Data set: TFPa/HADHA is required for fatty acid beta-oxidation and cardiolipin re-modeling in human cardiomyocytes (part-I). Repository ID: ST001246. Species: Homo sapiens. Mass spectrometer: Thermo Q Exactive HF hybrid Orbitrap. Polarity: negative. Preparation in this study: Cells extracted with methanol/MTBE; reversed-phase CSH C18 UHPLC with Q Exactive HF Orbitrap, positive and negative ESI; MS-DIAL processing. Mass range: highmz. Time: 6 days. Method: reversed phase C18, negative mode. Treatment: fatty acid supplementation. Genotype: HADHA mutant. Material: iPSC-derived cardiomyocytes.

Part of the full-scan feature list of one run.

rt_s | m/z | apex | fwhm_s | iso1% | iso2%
346 | 1448.0425 | 6.9e4 | 3 | 91 | -
346 | 1350.0315 | 6.6e4 | 3 | 81 | 34
346 | 1605.1697 | 4.3e4 | 5 | - | -
346 | 1620.2106 | 3.8e4 | 3 | - | -
346 | 1335.1012 | 3.6e4 | 3 | 50 | 17
346 | 1708.2501 | 3.2e4 | 4 | 98 | -
346 | 1670.1823 | 3.1e4 | 2 | - | -
346 | 1558.1396 | 2.3e4 | 4 | - | -
346 | 1661.1555 | 1.7e4 | 2 | - | -
347 | 1629.2257 | 4.8e4 | 3 | - | -
347 | 1534.1405 | 4.0e4 | 4 | - | -
347 | 1418.0601 | 2.9e4 | 4 | 98 | -
347 | 1610.1702 | 2.0e4 | 3 | - | -
347 | 1700.2254 | 1.9e4 | 3 | 88 | 68
347 | 1628.2208 | 4.5e4 | 5 | - | -
347 | 1710.2410 | 3.1e4 | 3 | 75 | 41
347 | 1331.8177 | 2.2e4 | 2 | 118 | -
347 | 1694.2394 | 2.0e4 | 3 | 106 | -
347 | 1450.1441 | 2.0e4 | 3 | - | -
347 | 1345.8339 | 8.4e4 | 3 | 75 | 32
347 | 1642.2341 | 8.4e4 | 5 | 96 | 53
347 | 1294.0667 | 6.6e4 | 3 | 69 | 32
347 | 1276.0559 | 4.4e4 | 3 | 79 | -
347 | 1595.1467 | 4.4e4 | 4 | 95 | 73
347 | 1501.0645 | 3.0e4 | 3 | - | -
347 | 1608.1739 | 2.7e4 | 5 | 67 | -
347 | 1584.1519 | 2.0e4 | 3 | - | -
347 | 1285.0852 | 1.8e4 | 3 | 47 | -
347 | 1318.0678 | 1.7e4 | 2 | 88 | -
348 | 1398.0255 | 6.8e4 | 2 | 75 | 50
348 | 1209.7335 | 2.5e4 | 4 | 63 | -
348 | 1469.0771 | 4.4e4 | 4 | - | -
348 | 1620.1544 | 4.2e4 | 3 | 95 | 72
348 | 1466.0582 | 3.2e4 | 3 | 80 | -
348 | 1600.2300 | 2.3e4 | 3 | 78 | -
348 | 1445.0774 | 1.2e5 | 3 | - | -
348 | 1987.3461 | 2.8e4 | 2 | 118 | 81
349 | 1506.0369 | 2.1e4 | 2 | 123 | 96
349 | 1460.1056 | 6.7e4 | 4 | 75 | -
349 | 1965.3648 | 6.1e4 | 3 | 108 | 67
349 | 1606.1761 | 5.9e4 | 4 | 84 | -
349 | 1548.2035 | 4.0e4 | 1 | - | -
349 | 1500.0404 | 2.6e4 | 1 | - | -
350 | 1433.0801 | 4.4e4 | 3 | 69 | -
350 | 1556.0596 | 3.4e4 | 2 | 96 | 40
350 | 1401.8622 | 2.1e4 | 2 | 89 | -
350 | 1440.0819 | 8.4e4 | 3 | 96 | 55
350 | 1344.0813 | 5.8e4 | 3 | 100 | 84
350 | 1550.0477 | 4.0e4 | 2 | - | -
350 | 1237.0575 | 3.1e4 | 3 | 88 | -
350 | 1536.1353 | 2.2e4 | 2 | - | -
350 | 1463.1488 | 2.1e4 | 2 | - | -
350 | 1240.0573 | 1.1e5 | 3 | 90 | 29
350 | 1419.1059 | 2.9e4 | 2 | - | -
350 | 1313.9297 | 2.8e4 | 3 | 85 | -
351 | 1542.0855 | 1.4e5 | 4 | 87 | -
351 | 1475.1637 | 6.7e4 | 2 | 42 | -
351 | 1453.2982 | 5.7e4 | 3 | - | -
351 | 1452.8682 | 5.2e4 | 2 | - | -
351 | 1541.0945 | 5.1e4 | 2 | - | -
351 | 1597.2290 | 4.6e4 | 2 | 74 | 57
351 | 1549.1446 | 4.4e4 | 2 | - | -
351 | 1287.0741 | 4.2e4 | 4 | 102 | -
351 | 1453.2560 | 3.9e4 | 2 | - | -
351 | 1400.0897 | 3.8e4 | 4 | - | -
351 | 1602.0665 | 3.5e4 | 3 | - | -
351 | 1593.1307 | 3.4e4 | 4 | - | -
351 | 1431.0924 | 1.4e5 | 6 | 48 | -
351 | 1524.1722 | 1.4e5 | 4 | - | -
351 | 1347.0668 | 8.2e4 | 4 | 84 | 48
351 | 1484.0972 | 6.0e4 | 3 | 19 | -
351 | 1364.9492 | 5.4e4 | 4 | 58 | -
351 | 1600.0586 | 4.3e4 | 4 | - | -
351 | 1317.0911 | 3.1e4 | 2 | - | -
351 | 1509.1072 | 2.6e4 | 2 | - | -
351 | 1607.0789 | 2.6e4 | 2 | - | -
351 | 1375.0140 | 2.0e4 | 3 | - | -
351 | 1573.1678 | 3.3e4 | 2 | - | -
352 | 1601.0672 | 4.6e4 | 4 | - | -
352 | 1525.1823 | 1.4e5 | 4 | 52 | -
352 | 1483.0988 | 1.1e5 | 5 | - | -
352 | 1501.8675 | 7.5e4 | 2 | - | -
352 | 1451.0604 | 5.8e4 | 5 | - | -
352 | 1502.3217 | 5.7e4 | 4 | 109 | -
352 | 1249.8607 | 5.6e4 | 4 | - | -
352 | 1550.1919 | 4.2e4 | 4 | 107 | -
352 | 1458.0968 | 3.7e4 | 5 | - | -
352 | 1500.1734 | 2.8e4 | 4 | 85 | -
352 | 1606.0763 | 2.6e4 | 2 | - | -
352 | 1266.0733 | 2.6e4 | 1 | - | -
352 | 1318.8519 | 2.3e4 | 2 | - | -
352 | 1279.8267 | 2.3e4 | 2 | - | -
352 | 1533.1271 | 4.8e4 | 4 | - | -
352 | 1275.8863 | 3.8e4 | 4 | - | -
353 | 1552.2026 | 2.9e4 | 3 | - | -
353 | 1576.0607 | 1.9e4 | 4 | 79 | -
353 | 1250.8663 | 4.9e4 | 4 | - | -
353 | 1276.8857 | 3.6e4 | 2 | - | -
353 | 1478.3154 | 3.2e4 | 3 | - | -
353 | 1262.8282 | 2.1e4 | 4 | - | -
353 | 1584.0825 | 1.8e4 | 4 | - | -
353 | 1516.1068 | 1.1e5 | 3 | 108 | -
353 | 1527.0882 | 1.0e5 | 5 | - | -
353 | 1466.0947 | 5.4e4 | 4 | 89 | -
353 | 1363.9477 | 4.9e4 | 4 | - | -
353 | 1295.8207 | 2.1e4 | 2 | - | -
354 | 1459.1633 | 1.1e5 | 5 | 97 | -
354 | 1614.1830 | 7.3e4 | 3 | - | -
354 | 1469.1229 | 6.0e4 | 4 | - | -
354 | 1213.7661 | 5.3e4 | 8 | 72 | 33
354 | 1645.1520 | 5.3e4 | 3 | - | -
354 | 1493.1062 | 5.1e4 | 4 | - | -
354 | 1373.0827 | 4.9e4 | 5 | - | -
354 | 1458.1101 | 4.5e4 | 3 | - | -
354 | 1274.8840 | 4.3e4 | 4 | - | -
354 | 1473.1222 | 3.9e4 | 3 | - | -
354 | 1316.0861 | 3.6e4 | 4 | - | -
354 | 1534.1224 | 3.4e4 | 4 | - | -
354 | 1671.1678 | 3.3e4 | 3 | - | -
354 | 1694.2391 | 2.8e4 | 4 | 132 | 63
354 | 1423.0982 | 2.7e4 | 4 | 121 | 85
354 | 1321.8311 | 2.6e4 | 2 | 73 | -
354 | 1289.0781 | 2.3e4 | 4 | - | -
354 | 1388.9671 | 2.1e4 | 3 | 131 | 98
354 | 1381.8617 | 2.0e4 | 4 | - | -
354 | 1313.0879 | 2.0e4 | 3 | 115 | 44
354 | 1335.1009 | 2.0e4 | 4 | - | -
354 | 1232.8354 | 1.9e4 | 3 | - | -
354 | 1626.0708 | 1.9e4 | 3 | 82 | -
354 | 1679.9678 | 1.8e4 | 2 | - | -
354 | 1244.8185 | 1.8e4 | 2 | - | -
355 | 1549.1254 | 1.2e5 | 4 | - | -
355 | 1580.1542 | 1.0e5 | 3 | 105 | 59
355 | 1561.2111 | 7.3e4 | 3 | - | -
355 | 1644.1477 | 6.1e4 | 3 | - | -
355 | 1568.0987 | 5.8e4 | 4 | 101 | -
355 | 1374.0832 | 5.4e4 | 3 | 46 | -
355 | 1668.2195 | 5.2e4 | 5 | - | -
355 | 1327.1040 | 4.7e4 | 2 | - | -
355 | 1646.1603 | 4.7e4 | 3 | - | -
355 | 1670.2317 | 2.8e4 | 5 | - | -
355 | 1339.9475 | 2.2e4 | 3 | - | -
355 | 1672.1666 | 1.8e4 | 3 | 63 | -
355 | 1225.8591 | 1.7e4 | 3 | - | -
355 | 1462.1796 | 6.0e4 | 3 | 47 | -
355 | 1399.8663 | 3.0e4 | 3 | 91 | 42
355 | 1708.2499 | 2.8e4 | 3 | 119 | 70
355 | 1445.1256 | 2.0e4 | 2 | - | -
356 | 1682.2311 | 8.3e4 | 3 | 106 | 61
356 | 1567.1769 | 7.4e4 | 3 | - | -
356 | 1355.8685 | 7.2e4 | 4 | 41 | -
356 | 1655.2725 | 6.1e4 | 3 | 120 | 62
356 | 1620.1547 | 5.7e4 | 2 | 109 | 63
356 | 1669.2230 | 5.2e4 | 4 | - | -
356 | 1641.2588 | 3.3e4 | 2 | 105 | 68
356 | 1688.1734 | 2.7e4 | 2 | 88 | 63
356 | 1697.2509 | 2.5e4 | 2 | 81 | -
356 | 1319.0983 | 2.5e4 | 3 | - | -
356 | 1484.1321 | 2.3e4 | 2 | - | -
356 | 1413.8839 | 1.3e5 | 4 | 79 | 35
356 | 1527.1867 | 1.3e5 | 4 | 50 | -
356 | 1461.1718 | 1.0e5 | 4 | - | -
356 | 1576.2740 | 9.2e4 | 2 | 92 | 41
356 | 1615.2444 | 6.8e4 | 2 | 117 | -
356 | 1499.1144 | 6.7e4 | 5 | - | -
356 | 1609.1900 | 6.7e4 | 2 | - | -
356 | 1595.1336 | 4.5e4 | 3 | 91 | -
356 | 1387.8667 | 3.5e4 | 3 | 69 | 58
356 | 1602.2880 | 3.2e4 | 2 | 94 | 53
356 | 1251.0727 | 2.5e4 | 4 | - | -
356 | 1570.1289 | 5.7e4 | 3 | - | -
356 | 1345.1146 | 4.4e4 | 2 | - | -
356 | 1347.1194 | 2.1e4 | 2 | - | -
356 | 1340.9492 | 1.9e4 | 4 | 60 | -
356 | 1327.8466 | 6.8e4 | 3 | 70 | 32
356 | 1346.1143 | 4.9e4 | 3 | - | -
356 | 1610.1924 | 3.4e4 | 2 | - | -
356 | 1618.1984 | 1.1e5 | 3 | 92 | -
356 | 1571.1406 | 6.1e4 | 4 | - | -
356 | 1636.2062 | 4.8e4 | 2 | - | -
356 | 1700.2066 | 2.6e4 | 2 | 106 | -
356 | 1612.1405 | 2.4e4 | 2 | 98 | -
357 | 1465.1394 | 8.3e4 | 3 | - | -
357 | 1565.2159 | 8.2e4 | 2 | - | -
357 | 1647.2362 | 4.3e4 | 2 | 81 | 45
357 | 1714.2283 | 2.2e4 | 2 | 109 | -
357 | 1658.2338 | 6.5e4 | 3 | - | -
357 | 1662.2501 | 3.4e4 | 2 | 64 | -
357 | 1466.1463 | 3.5e4 | 2 | - | -
357 | 1644.2332 | 3.5e4 | 2 | 102 | -
357 | 1497.9059 | 3.2e4 | 4 | 83 | 41
358 | 1462.1181 | 1.2e5 | 3 | 101 | 109
358 | 1659.2366 | 6.2e4 | 3 | 71 | -
358 | 1591.2355 | 3.5e4 | 3 | 116 | 80
358 | 1637.1974 | 3.2e4 | 3 | - | -
358 | 1605.2534 | 9.1e4 | 5 | 86 | -
358 | 1650.1882 | 8.6e4 | 3 | 90 | 55
358 | 1550.1368 | 4.8e4 | 6 | 80 | -
358 | 1491.1512 | 1.1e5 | 4 | 35 | 10
358 | 1664.1955 | 7.4e4 | 5 | 78 | 65
358 | 1578.1611 | 2.7e4 | 7 | - | -
358 | 1600.1377 | 2.3e4 | 6 | - | -
358 | 1676.2057 | 8.4e4 | 3 | 103 | 62
358 | 1690.2216 | 6.6e4 | 3 | 88 | 68
358 | 1354.1239 | 5.4e4 | 3 | 81 | 48
358 | 1597.1568 | 4.2e4 | 2 | - | -
358 | 1602.1793 | 2.7e4 | 4 | 124 | 105
358 | 1378.1242 | 2.2e4 | 3 | 105 | -
358 | 1265.8461 | 2.0e4 | 4 | 73 | -
359 | 1662.1919 | 2.5e4 | 2 | 106 | -
359 | 1699.2643 | 2.1e4 | 3 | 97 | 56
359 | 1631.2724 | 1.2e5 | 4 | 93 | 52
359 | 1617.2464 | 8.3e4 | 3 | 90 | -
359 | 1597.1959 | 4.6e4 | 3 | - | -
359 | 1561.1934 | 3.6e4 | 5 | 91 | -
360 | 1598.1418 | 3.7e4 | 4 | 73 | -
360 | 1643.2582 | 1.3e5 | 3 | 89 | 42
360 | 1526.1524 | 7.3e4 | 4 | 84 | 53
360 | 1628.2097 | 4.2e4 | 3 | 97 | 71
360 | 1607.2483 | 4.2e4 | 4 | - | -
360 | 1552.1660 | 4.0e4 | 7 | - | -
360 | 1576.1496 | 3.6e4 | 5 | 98 | -
360 | 1688.2025 | 2.8e4 | 6 | 99 | -
360 | 1725.2754 | 2.4e4 | 3 | 114 | 55
360 | 1500.1339 | 2.1e4 | 4 | - | -
360 | 1720.2283 | 1.8e4 | 4 | - | -
360 | 1520.1043 | 8.1e4 | 4 | 92 | -
360 | 1642.2472 | 6.1e4 | 3 | - | -
360 | 1396.1348 | 6.0e4 | 2 | 99 | 44
360 | 1518.0832 | 2.4e4 | 2 | 99 | -
361 | 1615.1202 | 2.1e4 | 3 | - | -
361 | 1422.1524 | 1.8e4 | 5 | 100 | 77
361 | 1702.2203 | 1.1e5 | 6 | 105 | 58
361 | 1718.2403 | 6.5e4 | 5 | 54 | -
361 | 1509.1085 | 4.7e4 | 3 | - | -
361 | 1623.2268 | 1.5e5 | 5 | - | -
361 | 1553.1950 | 9.8e4 | 4 | 91 | 49
361 | 1716.2400 | 9.4e4 | 5 | - | -
361 | 1347.1199 | 2.8e4 | 3 | - | -
361 | 1345.1133 | 5.4e4 | 3 | - | -
361 | 1508.1052 | 5.4e4 | 3 | - | -
361 | 1534.1187 | 4.3e4 | 3 | 88 | 56
361 | 1510.1132 | 3.3e4 | 3 | - | -
361 | 1267.8683 | 2.1e4 | 5 | - | -
362 | 1416.0971 | 4.2e4 | 5 | - | -
362 | 1586.1085 | 3.3e4 | 5 | 111 | -
362 | 1381.9560 | 3.1e4 | 4 | 82 | -
362 | 1557.3578 | 1.7e4 | 3 | - | -
363 | 1346.1163 | 5.7e4 | 3 | - | -
363 | 1640.1695 | 1.3e5 | 6 | - | -
363 | 1717.2402 | 1.1e5 | 5 | - | -
363 | 1485.1093 | 5.6e4 | 4 | - | -
363 | 1487.1286 | 3.3e4 | 4 | - | -
363 | 1613.2143 | 3.0e4 | 2 | - | -
363 | 1417.1007 | 2.6e4 | 4 | - | -
363 | 1669.2617 | 2.5e4 | 4 | - | -
363 | 1556.4031 | 2.5e4 | 2 | 94 | 55
363 | 1714.1466 | 2.3e4 | 5 | 109 | -
363 | 1586.2146 | 6.0e4 | 4 | 58 | 29
363 | 1303.1020 | 3.0e4 | 4 | 82 | 43
363 | 1383.9598 | 1.9e4 | 3 | - | -
363 | 1822.8269 | 3.0e4 | 3 | 138 | -
363 | 1625.1493 | 8.3e4 | 6 | - | -
363 | 1484.1066 | 5.6e4 | 4 | - | -
363 | 1502.1545 | 4.3e4 | 4 | 109 | -
363 | 1415.0940 | 3.9e4 | 5 | - | -
364 | 1591.1636 | 5.8e4 | 8 | - | -
364 | 1649.2432 | 2.6e4 | 4 | - | -
364 | 1668.2596 | 2.1e4 | 4 | - | -
364 | 1579.9797 | 1.9e4 | 12 | - | -
364 | 1560.0948 | 1.3e5 | 5 | 116 | 62
364 | 1624.1382 | 7.5e4 | 6 | - | -
364 | 1641.1654 | 6.0e4 | 6 | - | -
364 | 1626.1566 | 4.7e4 | 6 | - | -
364 | 1269.0820 | 4.2e4 | 2 | 79 | 27
364 | 1613.1918 | 3.2e4 | 2 | - | -
364 | 1728.2382 | 2.9e4 | 4 | 99 | -
364 | 1742.2584 | 2.4e4 | 4 | 78 | 68
364 | 1572.1373 | 2.0e4 | 4 | - | -
364 | 1606.1943 | 2.0e4 | 4 | 88 | -
364 | 1619.1532 | 1.7e4 | 6 | - | -
365 | 1614.1319 | 1.9e4 | 2 | - | -
365 | 1642.1418 | 2.5e4 | 4 | 63 | -
365 | 1687.2688 | 3.1e4 | 4 | - | -
365 | 1509.1616 | 1.3e5 | 3 | - | -
366 | 1672.2647 | 2.4e4 | 4 | - | -
366 | 1588.1503 | 1.3e5 | 3 | 89 | 74
366 | 1574.1348 | 4.7e4 | 3 | 95 | -
366 | 1470.0886 | 4.3e4 | 4 | 78 | -
366 | 1686.2629 | 3.3e4 | 5 | - | -
366 | 1645.2651 | 2.8e4 | 3 | - | -
366 | 1210.8051 | 2.6e4 | 3 | 66 | -
366 | 1667.1754 | 2.0e4 | 4 | - | -
366 | 1656.1280 | 1.9e4 | 2 | 76 | -
366 | 1586.0835 | 1.7e4 | 1 | - | -
366 | 1277.8446 | 1.7e4 | 5 | - | -
366 | 1673.2590 | 1.9e4 | 5 | 50 | -
366 | 1446.0918 | 7.7e4 | 2 | 84 | 50
366 | 1535.1801 | 6.9e4 | 4 | - | -
366 | 1536.0902 | 5.6e4 | 4 | - | -
366 | 1600.1573 | 4.1e4 | 3 | - | -
366 | 1469.0714 | 2.8e4 | 2 | - | -
366 | 1365.0770 | 2.5e4 | 3 | 80 | -
366 | 1518.0788 | 2.5e4 | 3 | 103 | -
366 | 1434.0900 | 2.3e4 | 4 | 89 | -
366 | 1239.7803 | 2.1e4 | 4 | - | -
366 | 1478.1136 | 1.8e4 | 2 | 51 | -
366 | 1614.1702 | 7.8e4 | 3 | 102 | 59
366 | 1529.1910 | 4.6e4 | 8 | 80 | -
366 | 1602.1691 | 2.0e4 | 3 | 81 | -
366 | 1670.2643 | 1.9e4 | 6 | 83 | -
366 | 1592.0903 | 1.8e4 | 1 | 70 | -
367 | 1517.1763 | 9.7e4 | 2 | 52 | 14
367 | 1617.1460 | 2.9e4 | 2 | 58 | -
367 | 1480.1162 | 4.0e4 | 4 | 98 | -
367 | 1598.1713 | 3.3e4 | 4 | 104 | -
367 | 1601.1582 | 2.9e4 | 3 | - | -
367 | 1617.1640 | 2.4e4 | 3 | - | -
367 | 1633.2032 | 2.1e4 | 5 | - | -
367 | 1571.0668 | 2.0e4 | 2 | - | -
367 | 1211.7430 | 1.9e4 | 3 | 90 | -
367 | 1610.1877 | 1.8e4 | 1 | - | -
367 | 1622.1729 | 4.3e4 | 3 | 107 | -
367 | 1627.1741 | 2.6e4 | 3 | - | -
367 | 1576.0769 | 2.2e4 | 2 | 101 | -
367 | 1568.0924 | 2.0e4 | 3 | 90 | -
368 | 1550.1937 | 1.1e5 | 3 | 104 | 53
368 | 1537.1007 | 5.6e4 | 4 | - | -
368 | 1544.0936 | 5.3e4 | 4 | 97 | -
368 | 1605.0940 | 5.3e4 | 3 | 57 | 29
368 | 1563.2236 | 4.3e4 | 3 | 85 | 38
368 | 1648.1896 | 4.3e4 | 2 | 113 | 77
368 | 1342.1044 | 3.4e4 | 2 | 70 | -
368 | 1578.0665 | 3.0e4 | 2 | 89 | 97
368 | 1632.2056 | 2.9e4 | 4 | - | -
368 | 1610.1004 | 2.6e4 | 2 | 81 | -
368 | 1634.2100 | 2.4e4 | 1 | 83 | -
368 | 1642.1966 | 2.3e4 | 3 | 57 | -
368 | 1292.0873 | 2.2e4 | 2 | - | -
368 | 1483.1037 | 1.7e4 | 4 | - | -
368 | 1334.0977 | 6.6e4 | 4 | 88 | -
368 | 1602.1012 | 5.5e4 | 5 | 96 | -
368 | 1555.2190 | 4.5e4 | 3 | - | -
368 | 1504.1155 | 4.4e4 | 6 | 84 | -
368 | 1591.1830 | 3.2e4 | 3 | - | -
368 | 1482.1192 | 3.0e4 | 4 | - | -
368 | 1513.1886 | 2.2e4 | 3 | - | -
369 | 1561.1937 | 4.6e4 | 6 | - | -
369 | 1678.0890 | 1.7e4 | 3 | 97 | 72
369 | 1460.1069 | 1.1e5 | 4 | - | -
369 | 1569.1983 | 9.0e4 | 5 | - | -
369 | 1596.0856 | 7.2e4 | 5 | 98 | 46
369 | 1469.1155 | 6.7e4 | 4 | - | -
369 | 1462.1140 | 4.2e4 | 4 | - | -
369 | 1576.2036 | 4.1e4 | 4 | 97 | 64
369 | 1498.9004 | 2.9e4 | 4 | - | -
370 | 1280.0875 | 4.6e4 | 3 | 103 | -
370 | 1583.0890 | 2.0e4 | 4 | - | -
370 | 1365.9634 | 1.8e4 | 5 | - | -
370 | 1505.1949 | 3.3e4 | 5 | - | -
370 | 1498.3481 | 3.1e4 | 2 | 109 | -
370 | 1588.0814 | 5.1e4 | 6 | - | -
370 | 1399.0932 | 4.4e4 | 5 | - | -
370 | 1570.2066 | 3.7e4 | 4 | - | -
370 | 1461.1083 | 7.8e4 | 4 | - | -
370 | 1510.1933 | 7.1e4 | 4 | 38 | -
370 | 1490.3377 | 3.0e4 | 4 | 85 | -
370 | 1499.3051 | 2.9e4 | 2 | - | -
370 | 1347.1296 | 2.7e4 | 3 | - | -
370 | 1557.2224 | 2.5e4 | 3 | - | -
370 | 1471.1374 | 2.2e4 | 1 | - | -
371 | 1392.0943 | 5.7e4 | 5 | - | -
371 | 1401.1054 | 2.8e4 | 6 | - | -
371 | 1348.1150 | 2.6e4 | 2 | 88 | -
371 | 1582.0850 | 1.8e4 | 5 | - | -
372 | 1509.1884 | 1.2e5 | 2 | - | -
372 | 1502.1880 | 8.3e4 | 2 | 41 | -
372 | 1391.0906 | 6.0e4 | 5 | - | -
372 | 1589.0872 | 5.3e4 | 5 | - | -
372 | 1294.1036 | 3.4e4 | 3 | 117 | 51
372 | 1463.1270 | 2.8e4 | 5 | - | -
372 | 1538.1141 | 1.5e5 | 3 | - | -
372 | 1584.1938 | 7.8e4 | 4 | 114 | -
372 | 1537.1333 | 6.6e4 | 3 | - | -
372 | 1400.0994 | 5.0e4 | 5 | - | -
372 | 1478.8798 | 4.8e4 | 3 | - | -
372 | 1594.0974 | 3.7e4 | 6 | 96 | -
372 | 1393.0974 | 3.6e4 | 4 | 42 | -
372 | 1302.1081 | 2.9e4 | 3 | 76 | 44
372 | 1486.1161 | 2.8e4 | 3 | 78 | -
373 | 1425.1154 | 2.4e4 | 4 | - | -
373 | 1666.1973 | 1.8e4 | 2 | - | -
373 | 1417.8549 | 6.6e4 | 4 | 87 | -
373 | 1404.8421 | 3.9e4 | 4 | 42 | -
373 | 1449.8448 | 3.0e4 | 3 | 100 | -
373 | 1628.1141 | 2.9e4 | 3 | 103 | -
373 | 1359.8482 | 1.9e4 | 2 | - | -
373 | 1279.9974 | 1.8e4 | 6 | - | -
373 | 1539.1142 | 1.3e5 | 4 | - | -
373 | 1463.8613 | 9.1e4 | 4 | 75 | 39
